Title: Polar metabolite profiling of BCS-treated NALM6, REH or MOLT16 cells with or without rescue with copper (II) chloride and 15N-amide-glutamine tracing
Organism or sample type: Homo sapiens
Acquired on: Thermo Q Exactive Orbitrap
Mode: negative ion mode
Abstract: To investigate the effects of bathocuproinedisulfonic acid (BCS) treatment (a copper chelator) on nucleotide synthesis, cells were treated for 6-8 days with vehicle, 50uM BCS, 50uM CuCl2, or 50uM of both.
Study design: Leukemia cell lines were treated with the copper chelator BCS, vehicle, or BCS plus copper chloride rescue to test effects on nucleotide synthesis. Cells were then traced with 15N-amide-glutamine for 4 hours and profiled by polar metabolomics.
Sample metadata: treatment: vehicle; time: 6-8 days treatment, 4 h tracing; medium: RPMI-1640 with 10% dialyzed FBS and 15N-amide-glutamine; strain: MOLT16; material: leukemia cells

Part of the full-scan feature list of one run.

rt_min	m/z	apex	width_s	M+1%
2.41	155.987	1.7e7	7	6
2.41	199.977	3.3e6	7	-
2.41	115.078	3.1e6	7	6
2.41	161.037	2.8e6	7	10
2.44	213.965	6.2e6	9	10
2.46	135.058	7.3e8	7	8
2.46	165.068	4.6e7	7	8
2.46	237.053	4.3e7	5	11
2.46	121.042	3.4e7	9	5
2.46	149.037	2.0e7	9	6
2.46	475.112	1.6e7	5	22
2.46	151.053	1.1e7	6	8
2.46	661.057	5.4e6	11	29
2.46	136.055	4.8e6	7	-
2.46	133.043	4.3e6	12	7
2.46	107.063	3.5e6	7	12
2.56	381.982	5.1e6	13	15
2.61	461.042	3.4e6	42	-
2.68	94.981	6.5e6	22	-
2.71	170.003	8.0e6	16	8
2.73	364.062	3.6e6	23	19
2.80	169.993	3.3e6	48	-
2.85	178.993	3.7e7	93	8
2.90	148.996	2.6e7	95	-
2.97	339.030	4.0e6	18	15
2.97	197.988	3.2e7	28	-
3.05	198.991	2.5e6	26	-
3.21	446.972	4.2e6	51	19
3.22	222.983	7.4e6	71	-
3.29	94.981	7.4e6	38	-
3.29	459.913	4.5e6	35	-
3.31	319.970	4.4e6	22	-
3.32	410.961	1.4e7	20	15
3.32	381.971	6.7e6	31	15
3.32	167.995	4.6e6	15	-
3.34	170.011	9.7e6	17	-
3.38	458.910	2.6e7	35	-
3.38	460.905	4.5e6	36	21
3.41	124.993	4.3e6	12	6
3.41	142.965	4.1e6	9	-
3.44	175.026	3.7e6	22	7
3.46	152.973	3.0e6	39	-
3.49	111.010	3.7e6	6	-
3.49	107.993	3.3e6	12	-
3.51	121.001	5.6e6	105	-
3.51	274.985	4.8e6	31	-
3.53	854.883	2.4e6	19	45
3.56	129.021	4.4e7	9	6
3.56	138.988	8.6e6	10	-
3.56	170.959	3.5e6	49	-
3.58	101.025	5.8e6	13	5
3.58	111.010	5.4e6	12	-
3.60	365.975	1.5e7	35	-
3.61	107.993	4.5e6	7	-
3.63	426.938	2.2e8	38	18
3.63	292.965	1.3e7	52	12
3.65	338.958	1.1e7	38	-
3.65	123.010	4.6e6	52	-
3.65	289.954	4.2e6	48	-
3.65	99.009	4.1e6	17	-
3.68	184.962	9.9e7	56	7
3.68	154.965	5.3e7	61	7
3.68	126.970	2.3e7	55	-
3.68	169.993	2.1e7	7	-
3.68	291.957	2.6e6	39	-
3.70	136.006	3.3e6	35	-
3.73	142.965	7.0e6	45	-
3.75	123.058	5.9e6	43	-
3.75	382.948	4.8e6	41	16
3.75	114.970	2.5e6	42	-
3.77	228.952	2.0e7	44	5
3.77	186.958	8.9e6	49	-
3.77	153.994	8.6e6	22	-
3.77	153.068	6.5e6	33	13
3.80	822.911	6.6e6	59	42
3.82	257.874	3.9e6	10	-
3.85	129.032	2.5e6	25	-
3.90	395.175	3.1e6	7	-
3.92	153.994	1.1e7	6	-
3.99	395.168	3.0e6	5	-
4.02	155.978	3.1e6	39	-
4.04	226.010	4.5e6	16	-
4.04	106.997	4.2e6	12	-
4.04	138.970	2.5e6	64	-
4.06	153.994	1.1e7	9	20
4.09	124.988	3.2e6	19	-
4.11	140.983	1.7e7	20	-
4.11	258.090	8.5e6	9	-
4.11	395.171	4.0e6	6	-
4.14	110.993	6.4e7	27	-
4.14	229.960	7.0e6	81	-
4.14	94.996	3.8e6	26	-
4.14	394.752	3.6e6	10	-
4.18	106.997	5.2e6	6	-
4.18	138.993	3.1e6	22	-
4.18	215.988	2.5e6	16	-
4.21	257.872	9.7e6	12	-
4.21	257.960	4.1e6	19	-
4.21	258.027	3.1e6	5	-
4.21	188.985	3.1e6	42	-
